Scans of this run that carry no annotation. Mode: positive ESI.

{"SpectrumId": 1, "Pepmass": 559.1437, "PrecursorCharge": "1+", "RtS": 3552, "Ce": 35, "ms2": [[248.2333,15],[271.2391,15],[306.2016,16],[396.0571,14],[413.2769,40],[421.4377,16],[514.4266,22],[524.2654,24],[532.4406,18],[541.3181,100],[542.4846,75],[543.1402,25],[544.0928,30],[550.9071,45]]}

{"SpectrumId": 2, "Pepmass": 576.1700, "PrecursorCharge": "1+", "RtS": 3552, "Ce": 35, "ms2": [[303.1873,7],[394.9667,100],[399.4843,6],[500.2906,10],[509.8115,7],[516.1437,17],[518.8774,6],[531.8054,11],[533.4201,7],[540.1279,7],[544.2121,44],[557.4308,34],[558.3754,43],[559.1058,12]]}

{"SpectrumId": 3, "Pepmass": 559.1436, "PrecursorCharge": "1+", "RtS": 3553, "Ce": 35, "ms2": [[291.0994,9],[345.1792,15],[349.2242,13],[485.4292,10],[499.1614,16],[513.5100,22],[515.5853,10],[521.4286,13],[523.4497,15],[526.2175,12],[540.2882,44],[541.3019,100],[542.2327,9],[542.8521,13]]}

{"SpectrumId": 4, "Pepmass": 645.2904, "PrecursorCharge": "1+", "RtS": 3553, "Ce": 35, "ms2": [[299.2342,2],[448.2269,3],[460.3335,3],[480.2189,2],[490.2469,5],[492.2701,10],[522.2637,36],[523.3159,9],[524.2720,2],[595.3068,5],[612.7267,7],[613.3281,100]]}

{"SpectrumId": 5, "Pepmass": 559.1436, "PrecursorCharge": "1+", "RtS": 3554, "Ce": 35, "ms2": [[187.0983,12],[311.0955,11],[312.1805,17],[397.3221,14],[401.2683,18],[515.1920,16],[516.3176,28],[523.7169,18],[526.4665,16],[529.4516,14],[532.5612,17],[541.2816,82],[542.1392,100],[544.5283,12]]}

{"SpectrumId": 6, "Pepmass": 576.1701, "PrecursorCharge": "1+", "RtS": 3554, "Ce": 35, "ms2": [[394.0916,23],[395.0701,100],[438.2973,9],[484.3085,6],[500.2368,6],[511.3042,6],[516.2171,19],[530.2175,6],[531.1320,11],[544.3797,41],[557.4603,32],[558.4475,75],[559.1574,10],[567.8777,6]]}

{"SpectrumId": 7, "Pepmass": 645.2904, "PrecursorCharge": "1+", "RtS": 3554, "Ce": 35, "ms2": [[448.2466,3],[490.2456,4],[492.2957,9],[493.3329,2],[522.2820,25],[523.3031,9],[524.3364,2],[595.3785,3],[613.3270,100],[614.3313,36]]}

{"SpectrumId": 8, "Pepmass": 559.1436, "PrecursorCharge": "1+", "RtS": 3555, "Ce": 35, "ms2": [[231.1506,14],[333.2386,9],[355.2152,9],[367.2486,9],[375.2826,15],[395.2202,25],[434.2856,8],[435.4944,8],[483.9019,9],[515.3896,22],[523.2718,20],[540.4542,37],[541.3342,100],[542.2748,19]]}

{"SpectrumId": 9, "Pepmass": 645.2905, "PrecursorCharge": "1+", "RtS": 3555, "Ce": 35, "ms2": [[448.2809,3],[460.3947,2],[490.2463,5],[492.2864,8],[522.2513,33],[523.3150,11],[524.3950,2],[595.3165,4],[613.2809,100]]}

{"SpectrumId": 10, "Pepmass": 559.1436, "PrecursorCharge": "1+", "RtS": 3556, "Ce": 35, "ms2": [[367.3044,25],[396.2399,20],[429.2868,19],[471.0948,26],[489.8764,22],[515.6109,78],[516.7081,60],[522.2140,24],[524.1202,26],[527.9321,21],[532.3094,23],[541.4683,84],[542.2899,100],[543.4586,24]]}

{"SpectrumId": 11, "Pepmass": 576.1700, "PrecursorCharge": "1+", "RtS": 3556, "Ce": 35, "ms2": [[359.0436,14],[394.4191,23],[395.1323,100],[438.3936,12],[490.0052,10],[516.0864,12],[539.6677,8],[540.3273,8],[544.1044,28],[547.6901,10],[557.5118,49],[558.7227,57],[561.3588,7],[567.3035,10]]}

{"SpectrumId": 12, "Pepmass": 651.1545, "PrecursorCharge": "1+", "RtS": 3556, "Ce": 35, "ms2": [[271.0657,100],[403.2573,2],[433.1655,5],[475.2050,4],[519.1522,58],[565.1452,5]]}

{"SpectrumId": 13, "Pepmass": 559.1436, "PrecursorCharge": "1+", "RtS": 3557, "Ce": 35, "ms2": [[297.2913,11],[377.2191,20],[405.1580,31],[440.3525,19],[494.4221,14],[504.3066,13],[505.2936,12],[515.3795,12],[528.7207,11],[531.5826,25],[540.4284,53],[541.2886,100],[542.3223,15],[555.5526,17]]}

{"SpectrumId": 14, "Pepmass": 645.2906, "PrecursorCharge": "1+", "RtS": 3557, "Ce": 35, "ms2": [[448.2153,4],[460.3434,2],[480.3220,2],[490.3205,6],[492.2894,9],[522.2676,34],[523.3171,13],[524.3418,2],[595.4672,3],[612.7300,10],[613.3341,100],[627.4104,2]]}

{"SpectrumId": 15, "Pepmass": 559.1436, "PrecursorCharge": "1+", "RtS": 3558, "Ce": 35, "ms2": [[237.2503,17],[259.1451,18],[470.2354,16],[494.9921,20],[514.3986,20],[515.4808,20],[518.8394,13],[522.5882,20],[527.0599,22],[528.1796,13],[537.1548,15],[541.4222,100],[542.4654,72],[543.3453,26]]}

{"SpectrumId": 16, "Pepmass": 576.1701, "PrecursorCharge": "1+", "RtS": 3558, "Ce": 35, "ms2": [[394.4019,19],[395.1465,100],[438.4828,12],[515.4691,8],[529.5594,6],[530.3406,9],[531.3683,18],[532.3162,8],[541.1304,9],[544.2051,14],[548.5836,7],[549.4090,6],[557.2610,35],[558.5594,99]]}

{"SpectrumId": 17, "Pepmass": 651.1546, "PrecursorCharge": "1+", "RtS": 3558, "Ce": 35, "ms2": [[271.0647,100],[433.1794,5],[475.2460,3],[519.1216,61],[565.2184,6]]}

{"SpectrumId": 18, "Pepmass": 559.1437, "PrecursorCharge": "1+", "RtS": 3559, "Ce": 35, "ms2": [[256.3090,10],[311.2655,14],[367.2464,14],[394.7594,15],[429.2285,12],[430.5266,18],[459.2047,13],[462.4974,13],[469.1500,18],[497.8098,10],[510.8820,13],[515.0892,13],[540.6165,38],[541.3782,100]]}

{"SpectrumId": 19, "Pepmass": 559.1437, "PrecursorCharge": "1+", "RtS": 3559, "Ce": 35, "ms2": [[248.9753,11],[282.1584,13],[367.3118,16],[405.3226,20],[453.1057,13],[474.9007,13],[499.3074,14],[515.3513,24],[523.4554,11],[524.2719,25],[541.4108,100],[542.3747,69],[543.3585,11],[550.3134,14]]}

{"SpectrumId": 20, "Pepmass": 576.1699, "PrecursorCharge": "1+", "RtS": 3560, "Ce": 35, "ms2": [[365.0237,8],[392.9174,9],[394.3156,25],[395.0808,100],[443.2679,12],[490.4765,8],[502.2336,17],[511.9922,8],[531.4156,20],[539.4327,8],[544.3705,33],[557.5012,39],[558.3913,84],[559.1299,29]]}

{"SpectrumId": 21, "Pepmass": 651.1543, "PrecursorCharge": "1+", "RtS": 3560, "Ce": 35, "ms2": [[271.0832,100],[433.1386,6],[475.2004,3],[519.1720,62],[565.1571,5]]}

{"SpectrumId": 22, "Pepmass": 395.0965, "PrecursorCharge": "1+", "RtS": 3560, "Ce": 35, "ms2": [[119.0136,4],[126.9061,5],[146.9322,100],[165.0176,5],[187.0289,2],[212.9524,4],[231.1257,31],[255.1176,2],[273.1036,6],[291.1679,6],[376.4466,3],[377.3073,12]]}

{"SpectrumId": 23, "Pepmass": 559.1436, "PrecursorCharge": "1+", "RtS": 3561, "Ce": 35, "ms2": [[229.2299,17],[394.9364,25],[412.4146,18],[422.4165,18],[436.9526,33],[499.3056,21],[515.4813,43],[523.2211,34],[529.3846,20],[531.3765,18],[538.6704,17],[540.3381,45],[541.2862,100],[545.1653,21]]}

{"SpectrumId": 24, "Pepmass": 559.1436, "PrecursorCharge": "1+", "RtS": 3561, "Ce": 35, "ms2": [[204.9396,18],[390.2495,28],[451.5195,22],[461.2696,31],[478.6613,26],[496.4673,31],[510.1959,44],[515.2264,28],[524.2414,35],[530.2230,26],[531.8751,23],[541.3837,100],[542.4037,84],[543.4146,54]]}

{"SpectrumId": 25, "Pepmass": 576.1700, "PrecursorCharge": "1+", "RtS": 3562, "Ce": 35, "ms2": [[367.1314,11],[394.2816,13],[395.0845,100],[429.4563,12],[470.1152,12],[494.4969,10],[512.4776,9],[516.2714,20],[531.4328,14],[557.4677,66],[558.5266,71],[559.4910,10],[566.4962,13],[567.4693,13]]}

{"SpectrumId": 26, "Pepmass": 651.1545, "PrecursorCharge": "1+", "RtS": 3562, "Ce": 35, "ms2": [[271.0790,100],[403.2146,2],[433.1818,6],[475.1591,3],[501.2076,3],[519.1895,59],[565.2302,5]]}

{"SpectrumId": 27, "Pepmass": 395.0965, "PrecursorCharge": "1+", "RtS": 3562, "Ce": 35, "ms2": [[119.0970,5],[126.9563,5],[146.9725,100],[165.0423,5],[187.1056,2],[213.0847,4],[231.0318,27],[255.0406,3],[273.2048,5],[291.1206,7],[359.0318,2],[376.9929,18]]}

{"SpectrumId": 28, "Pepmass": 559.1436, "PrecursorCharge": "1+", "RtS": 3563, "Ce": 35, "ms2": [[251.2518,12],[289.1944,14],[318.1501,14],[335.4086,15],[375.0735,12],[393.0407,18],[395.0320,26],[412.3321,12],[501.5620,13],[515.4608,27],[531.3802,22],[539.6155,14],[540.3369,46],[541.3979,100]]}

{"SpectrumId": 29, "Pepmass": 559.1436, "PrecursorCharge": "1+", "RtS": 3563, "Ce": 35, "ms2": [[349.0891,17],[397.3654,25],[444.3599,15],[467.6591,16],[470.0221,19],[477.2705,14],[486.4744,18],[513.2767,16],[515.2141,27],[519.1252,14],[528.5331,15],[531.4702,16],[541.5474,100],[542.4749,51]]}

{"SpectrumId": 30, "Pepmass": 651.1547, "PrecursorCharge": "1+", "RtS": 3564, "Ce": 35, "ms2": [[271.0938,100],[433.0806,5],[475.1252,3],[519.1565,58],[565.1046,6]]}

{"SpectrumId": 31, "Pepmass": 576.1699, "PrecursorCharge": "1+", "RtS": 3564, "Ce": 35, "ms2": [[383.1130,14],[395.0833,75],[407.2463,7],[414.2314,11],[441.3915,11],[511.5704,8],[515.4250,7],[529.4863,7],[539.9169,9],[541.0585,8],[544.1913,12],[557.4380,51],[558.5328,100],[566.7112,17]]}

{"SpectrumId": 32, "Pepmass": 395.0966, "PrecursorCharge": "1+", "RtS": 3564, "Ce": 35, "ms2": [[118.9742,5],[126.9277,5],[146.9701,100],[164.9768,5],[213.0473,3],[231.1314,25],[255.1586,2],[273.0826,6],[291.1236,7],[377.0912,19]]}

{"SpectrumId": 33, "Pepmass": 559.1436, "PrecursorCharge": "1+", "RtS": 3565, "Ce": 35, "ms2": [[311.1829,13],[367.3317,21],[395.1238,12],[397.2743,15],[411.2897,19],[429.2145,17],[513.3898,28],[514.4593,20],[515.4330,24],[523.3592,18],[535.6445,14],[538.6103,21],[540.2897,35],[541.3116,100]]}

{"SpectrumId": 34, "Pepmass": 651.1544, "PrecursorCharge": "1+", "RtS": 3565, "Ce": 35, "ms2": [[271.0716,100],[433.1698,5],[475.1345,3],[519.1753,58],[565.1467,5]]}

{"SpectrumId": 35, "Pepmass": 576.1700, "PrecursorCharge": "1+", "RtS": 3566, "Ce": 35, "ms2": [[395.2491,100],[439.3768,14],[495.3633,10],[497.3287,12],[516.1465,13],[529.4949,26],[532.4712,10],[540.5685,17],[543.9061,14],[545.5704,15],[557.5605,51],[558.3788,68],[559.0381,10],[566.3161,11]]}

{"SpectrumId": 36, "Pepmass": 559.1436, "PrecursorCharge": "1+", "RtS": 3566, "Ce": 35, "ms2": [[265.2208,20],[378.7093,20],[383.3735,18],[428.2636,19],[471.2927,23],[482.5455,16],[485.4255,35],[498.2542,17],[513.5422,22],[515.3206,31],[531.5174,26],[541.3781,100],[542.3465,42],[543.6562,21]]}

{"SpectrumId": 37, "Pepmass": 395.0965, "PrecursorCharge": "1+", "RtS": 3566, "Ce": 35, "ms2": [[119.0476,3],[127.0205,6],[146.9682,100],[165.0329,5],[213.0544,3],[231.0044,21],[255.1460,2],[273.0128,4],[291.1707,7],[359.0102,2],[377.2828,16]]}

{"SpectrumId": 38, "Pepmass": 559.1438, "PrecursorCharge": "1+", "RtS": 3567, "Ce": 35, "ms2": [[289.2949,13],[340.0499,16],[359.1659,16],[361.2092,17],[367.0168,19],[424.4623,22],[472.5508,19],[486.2050,20],[512.4271,11],[515.6185,14],[523.4000,15],[525.3079,13],[540.2202,39],[541.3698,100]]}

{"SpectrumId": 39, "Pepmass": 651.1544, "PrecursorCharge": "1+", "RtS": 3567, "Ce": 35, "ms2": [[271.1176,100],[433.1591,6],[475.1562,3],[519.1555,60],[521.3420,3],[565.1321,6],[633.2967,2]]}

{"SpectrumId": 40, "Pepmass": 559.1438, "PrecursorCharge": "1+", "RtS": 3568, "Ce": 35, "ms2": [[317.2101,18],[361.3822,26],[367.3723,19],[430.2862,25],[497.5728,20],[514.5273,21],[524.2299,19],[527.7794,27],[531.3901,40],[532.7249,19],[541.3641,100],[542.3180,77],[543.2352,21],[550.7323,49]]}

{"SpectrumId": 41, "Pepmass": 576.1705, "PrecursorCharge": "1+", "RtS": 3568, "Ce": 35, "ms2": [[355.3537,8],[368.1561,9],[391.4035,9],[395.1982,100],[426.3489,7],[439.0373,7],[455.2234,7],[523.8755,9],[531.4442,17],[541.3786,8],[544.4269,14],[557.3655,55],[558.4670,82],[559.2202,29]]}

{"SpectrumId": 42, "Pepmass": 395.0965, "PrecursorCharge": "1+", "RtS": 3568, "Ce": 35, "ms2": [[119.0469,4],[127.0113,5],[146.9849,100],[165.0444,5],[212.9095,3],[231.1282,19],[272.9866,4],[291.0515,8],[376.4313,3],[377.2917,16]]}

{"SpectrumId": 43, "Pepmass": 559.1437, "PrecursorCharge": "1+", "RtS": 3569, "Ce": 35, "ms2": [[211.1589,10],[255.1486,11],[429.3369,14],[458.8255,21],[470.2092,11],[482.3083,18],[485.0997,10],[498.3032,16],[513.6015,16],[515.3879,15],[540.3450,38],[541.2104,100],[548.7952,11],[549.6894,12]]}

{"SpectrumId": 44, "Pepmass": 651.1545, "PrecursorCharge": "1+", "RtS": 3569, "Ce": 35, "ms2": [[271.0654,100],[433.1725,6],[475.1389,3],[519.1455,62],[521.3149,3],[565.1939,5]]}

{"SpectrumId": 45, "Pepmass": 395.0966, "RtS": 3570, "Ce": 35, "ms2": [[118.9329,4],[127.1043,4],[146.9512,100],[165.0370,4],[213.0021,3],[231.0576,18],[273.2186,3],[291.1830,9],[358.9846,2],[377.3108,17]]}

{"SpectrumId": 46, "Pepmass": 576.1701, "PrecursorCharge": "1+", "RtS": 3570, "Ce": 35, "ms2": [[394.2015,22],[395.1539,88],[399.4741,11],[414.3216,15],[422.1735,12],[442.2974,18],[517.3367,11],[528.8854,18],[530.3924,12],[531.6160,30],[544.2230,14],[557.3026,62],[558.2914,100],[567.5854,15]]}

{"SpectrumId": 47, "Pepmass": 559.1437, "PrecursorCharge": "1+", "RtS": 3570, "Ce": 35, "ms2": [[399.3680,20],[447.3575,15],[454.9478,17],[460.1741,19],[478.4852,15],[491.5813,23],[515.2934,45],[516.4608,18],[523.4050,17],[526.2752,17],[528.2854,33],[541.5566,100],[542.3119,84],[543.1833,34]]}

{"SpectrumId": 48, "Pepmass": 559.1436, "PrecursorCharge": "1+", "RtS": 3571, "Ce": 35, "ms2": [[199.0614,19],[322.3533,17],[411.3582,26],[428.8862,33],[441.2897,20],[474.4663,18],[476.1510,19],[493.2580,17],[502.4504,17],[513.4742,22],[514.9160,51],[522.1774,22],[540.1502,26],[541.2884,100]]}

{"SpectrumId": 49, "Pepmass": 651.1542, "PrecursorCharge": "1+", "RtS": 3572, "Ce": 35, "ms2": [[271.0710,100],[403.2214,2],[433.0899,5],[475.2292,3],[519.1393,62],[521.3539,2],[565.1088,5]]}

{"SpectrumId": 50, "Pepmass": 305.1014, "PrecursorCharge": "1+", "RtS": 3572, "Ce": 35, "ms2": [[203.0166,100]]}

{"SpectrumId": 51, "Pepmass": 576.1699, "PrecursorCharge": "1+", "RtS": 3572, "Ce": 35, "ms2": [[395.0314,100],[438.2027,9],[442.2244,13],[443.1496,13],[450.9890,8],[474.4549,8],[509.3537,10],[522.0742,15],[539.4420,9],[540.3978,14],[551.1765,10],[557.4499,27],[558.4462,70],[566.7555,16]]}

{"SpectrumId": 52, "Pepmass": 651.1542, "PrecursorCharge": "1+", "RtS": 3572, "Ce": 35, "ms2": [[271.0943,100],[272.0784,13],[403.1689,2],[433.1088,5],[475.2030,4],[519.1241,61],[520.1789,12],[565.1365,5]]}

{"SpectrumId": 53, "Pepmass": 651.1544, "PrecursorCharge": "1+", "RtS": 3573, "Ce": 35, "ms2": [[271.0654,100],[433.1356,4],[475.1736,3],[519.1399,58],[521.2929,2],[565.1761,6],[633.2031,2]]}

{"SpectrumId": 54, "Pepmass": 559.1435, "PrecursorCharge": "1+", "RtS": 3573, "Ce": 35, "ms2": [[211.1105,15],[305.0112,16],[411.1253,24],[429.0849,28],[439.3249,21],[457.7109,23],[498.3546,16],[499.2599,24],[515.3337,22],[531.4143,19],[537.2889,18],[540.4614,79],[541.3964,100],[543.5215,19]]}

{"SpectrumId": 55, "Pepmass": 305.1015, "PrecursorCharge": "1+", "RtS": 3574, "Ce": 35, "ms2": [[202.9956,100]]}

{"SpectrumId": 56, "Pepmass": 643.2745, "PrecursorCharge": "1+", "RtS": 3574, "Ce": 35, "ms2": [[478.2964,4],[520.3182,3],[522.2670,100],[611.3970,4],[625.4926,3]]}

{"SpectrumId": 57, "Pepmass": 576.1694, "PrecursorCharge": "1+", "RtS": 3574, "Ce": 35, "ms2": [[347.3671,14],[375.0994,8],[395.1300,100],[414.2950,8],[450.2078,14],[459.5248,9],[531.5659,10],[535.0602,8],[544.1243,13],[556.7694,11],[557.5386,36],[558.4189,57],[566.3687,8],[567.0587,9]]}

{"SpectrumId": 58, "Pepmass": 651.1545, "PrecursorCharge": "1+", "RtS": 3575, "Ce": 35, "ms2": [[271.0604,100],[403.2325,2],[433.2000,4],[475.1973,3],[519.2313,55],[565.1152,7]]}

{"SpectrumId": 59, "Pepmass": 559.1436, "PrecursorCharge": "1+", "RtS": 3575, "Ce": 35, "ms2": [[211.1279,14],[311.3441,15],[329.0920,17],[339.8458,12],[383.1611,14],[395.2962,13],[429.1373,22],[473.4402,15],[500.4770,13],[515.2513,31],[523.2521,15],[526.9225,14],[540.3369,86],[541.2296,100]]}

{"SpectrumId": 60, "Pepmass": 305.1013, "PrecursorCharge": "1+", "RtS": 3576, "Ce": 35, "ms2": [[203.0102,100]]}

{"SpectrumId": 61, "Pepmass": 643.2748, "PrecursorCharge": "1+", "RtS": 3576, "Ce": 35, "ms2": [[478.2755,4],[520.3799,3],[522.2547,100],[611.2228,3],[625.4247,3]]}

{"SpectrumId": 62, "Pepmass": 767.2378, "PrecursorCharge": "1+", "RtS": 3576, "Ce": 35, "ms2": [[257.2789,19],[287.2682,19],[301.1628,76],[302.2526,50],[506.5092,22],[507.4320,24],[549.1048,47],[550.0377,34],[611.1175,21],[628.5154,19],[635.1476,26],[681.3714,27],[723.4156,35],[749.4908,100]]}

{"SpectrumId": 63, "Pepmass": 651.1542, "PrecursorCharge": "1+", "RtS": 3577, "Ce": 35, "ms2": [[271.1200,100],[433.2021,6],[475.1968,3],[519.1635,63],[565.2250,6]]}

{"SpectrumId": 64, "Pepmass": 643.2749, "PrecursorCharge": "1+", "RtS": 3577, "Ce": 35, "ms2": [[478.3749,5],[520.2690,3],[522.2529,100],[611.4296,4],[625.3426,3]]}

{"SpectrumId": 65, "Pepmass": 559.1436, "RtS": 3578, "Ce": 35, "ms2": [[211.0212,18],[379.2803,13],[381.2408,15],[393.2109,16],[395.0766,17],[429.2574,24],[455.3065,14],[513.3349,13],[515.2286,25],[528.3324,12],[537.2083,13],[540.4527,76],[541.3054,100],[541.9880,14]]}

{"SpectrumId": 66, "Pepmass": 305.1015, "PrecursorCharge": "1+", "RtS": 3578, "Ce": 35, "ms2": [[203.0154,100]]}

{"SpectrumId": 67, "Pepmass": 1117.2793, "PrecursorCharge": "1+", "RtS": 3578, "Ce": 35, "ms2": [[567.3696,35],[580.4454,18],[591.3003,13],[617.2594,51],[743.2992,35],[775.6019,36],[891.0054,13],[954.4435,100],[955.2052,31],[1030.5339,40],[1062.7139,85],[1090.9691,30],[1099.1154,51],[1100.0381,47]]}

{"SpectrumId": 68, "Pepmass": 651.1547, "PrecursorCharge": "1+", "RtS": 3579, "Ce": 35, "ms2": [[271.0432,100],[403.1141,2],[433.0717,7],[475.1730,3],[519.1606,60],[565.0959,5],[633.2424,2]]}

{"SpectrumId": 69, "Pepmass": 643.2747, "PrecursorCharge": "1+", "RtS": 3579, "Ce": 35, "ms2": [[478.2916,4],[520.3393,2],[522.2621,100],[611.3718,3],[625.4490,4]]}

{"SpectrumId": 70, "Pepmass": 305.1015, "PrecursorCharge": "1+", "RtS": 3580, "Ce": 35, "ms2": [[203.0023,100]]}

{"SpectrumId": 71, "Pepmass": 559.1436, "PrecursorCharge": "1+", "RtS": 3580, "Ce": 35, "ms2": [[425.4653,19],[429.7897,14],[473.3399,24],[485.1456,21],[497.3239,21],[498.9318,18],[515.5264,32],[522.4139,14],[523.1585,42],[526.4278,17],[530.3844,26],[540.0889,72],[541.3057,100],[542.8185,26]]}

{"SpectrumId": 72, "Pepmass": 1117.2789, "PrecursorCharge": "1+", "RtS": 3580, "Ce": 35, "ms2": [[519.2068,27],[585.4656,86],[681.6426,69],[752.2247,88],[814.6085,41],[838.8152,23],[856.1514,26],[918.9443,74],[954.5045,18],[994.1858,45],[1022.9946,100],[1073.1245,23],[1080.8462,18],[1098.3677,26]]}

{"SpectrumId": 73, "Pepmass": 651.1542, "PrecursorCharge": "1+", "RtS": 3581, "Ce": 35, "ms2": [[271.0967,100],[433.1007,4],[475.2293,3],[519.1473,62],[565.1525,6]]}

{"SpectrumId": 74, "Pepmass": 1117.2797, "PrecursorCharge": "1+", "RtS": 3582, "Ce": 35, "ms2": [[399.8798,13],[446.5276,56],[709.9464,65],[712.5819,32],[771.2002,29],[781.6619,42],[880.7642,37],[958.7783,54],[987.5247,21],[1066.6428,54],[1072.1174,16],[1073.2134,20],[1098.3591,90],[1099.6464,100]]}

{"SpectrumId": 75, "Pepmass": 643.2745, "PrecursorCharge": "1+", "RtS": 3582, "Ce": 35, "ms2": [[478.3214,5],[520.2934,3],[522.2614,100],[611.2511,5],[625.3691,3]]}

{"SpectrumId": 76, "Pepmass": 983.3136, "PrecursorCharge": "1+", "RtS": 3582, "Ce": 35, "ms2": [[313.2579,5],[385.2701,7],[403.1650,5],[432.9421,5],[519.2440,100],[571.3345,5],[651.0301,3],[735.2212,13],[819.3804,5],[877.6246,3],[893.4631,3],[946.4503,4],[964.5276,8],[965.4270,7]]}

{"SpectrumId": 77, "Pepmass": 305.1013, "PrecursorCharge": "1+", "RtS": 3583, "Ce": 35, "ms2": [[202.9948,100]]}

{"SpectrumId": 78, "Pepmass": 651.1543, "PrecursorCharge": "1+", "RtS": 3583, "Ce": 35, "ms2": [[271.0648,100],[403.1637,2],[433.1801,5],[475.1900,4],[519.1814,64],[565.2237,5]]}

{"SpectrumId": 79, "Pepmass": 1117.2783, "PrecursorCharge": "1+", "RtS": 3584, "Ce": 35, "ms2": [[593.2627,31],[725.4443,32],[740.8197,21],[766.8195,24],[783.7251,46],[937.5531,26],[952.7745,24],[984.5586,39],[1008.4561,29],[1018.9563,100],[1031.6421,29],[1036.5853,24],[1078.5112,27],[1098.3873,66]]}

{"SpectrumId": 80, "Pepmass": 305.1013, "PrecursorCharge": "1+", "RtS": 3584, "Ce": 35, "ms2": [[202.9749,100]]}

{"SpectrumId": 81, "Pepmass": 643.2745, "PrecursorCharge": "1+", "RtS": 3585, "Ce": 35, "ms2": [[478.3193,4],[520.3186,3],[522.2932,100],[611.2975,6],[625.4158,3]]}

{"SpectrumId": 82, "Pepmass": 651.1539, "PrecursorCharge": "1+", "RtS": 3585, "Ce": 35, "ms2": [[271.0582,100],[433.2211,5],[475.1816,3],[519.2117,62],[565.2492,6],[633.2868,3]]}

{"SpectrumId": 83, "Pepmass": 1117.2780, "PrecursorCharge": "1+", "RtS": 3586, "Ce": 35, "ms2": [[371.1804,38],[392.4402,24],[573.9167,54],[617.3464,34],[659.1446,46],[720.3546,26],[736.6431,77],[835.6095,26],[840.1958,48],[867.4286,36],[954.8013,44],[1054.7227,36],[1081.1580,31],[1098.8322,100]]}

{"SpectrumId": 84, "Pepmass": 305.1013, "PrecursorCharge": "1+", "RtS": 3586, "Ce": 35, "ms2": [[203.0112,100]]}

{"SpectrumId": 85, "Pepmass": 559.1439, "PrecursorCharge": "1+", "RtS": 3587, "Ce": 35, "ms2": [[239.2069,9],[293.3148,10],[427.3693,9],[498.2559,7],[502.8896,17],[504.1381,8],[513.5908,11],[523.2131,20],[530.3832,11],[532.2017,7],[536.1647,10],[540.8378,100],[541.5379,53],[545.7852,9]]}

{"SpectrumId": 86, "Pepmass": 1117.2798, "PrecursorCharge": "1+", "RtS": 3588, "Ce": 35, "ms2": [[519.5375,41],[587.4854,37],[732.3142,57],[803.3113,94],[846.3671,54],[906.2260,41],[936.3701,47],[941.6415,100],[1005.7166,57],[1048.6947,38],[1077.4792,53],[1081.2972,73],[1098.3988,73],[1099.1729,40]]}

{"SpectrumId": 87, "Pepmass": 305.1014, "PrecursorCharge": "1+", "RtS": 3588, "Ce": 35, "ms2": [[203.0105,100]]}

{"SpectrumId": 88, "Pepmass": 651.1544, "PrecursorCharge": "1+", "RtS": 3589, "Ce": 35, "ms2": [[271.0869,100],[272.0370,14],[403.1686,2],[433.0812,4],[475.2017,3],[519.1296,63],[520.1704,14],[565.1368,5]]}

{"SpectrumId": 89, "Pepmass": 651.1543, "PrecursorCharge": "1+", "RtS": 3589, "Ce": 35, "ms2": [[271.0964,100],[403.1978,3],[433.2212,5],[475.2030,4],[519.2403,61],[565.2476,5]]}

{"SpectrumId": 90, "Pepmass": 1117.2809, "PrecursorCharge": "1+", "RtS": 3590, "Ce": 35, "ms2": [[631.4103,16],[665.3511,27],[679.1459,31],[935.5813,37],[936.4285,53],[951.5760,25],[954.5100,73],[959.7629,16],[969.0466,20],[1012.5518,16],[1072.0403,16],[1073.5342,43],[1080.8022,30],[1098.4316,100]]}

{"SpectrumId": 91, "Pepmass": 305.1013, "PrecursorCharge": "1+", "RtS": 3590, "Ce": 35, "ms2": [[202.9938,100]]}

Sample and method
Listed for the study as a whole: Petroselinum crispum, blank sample
Instrument: LTQ-FT (Thermo Fisher Scientific)
Run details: treatment: cultivation shelf grown; organism: Petroselinum crispum; cultivar: Paramount; tissue: shoot
Project: LC-MS analysis of parsley
Repository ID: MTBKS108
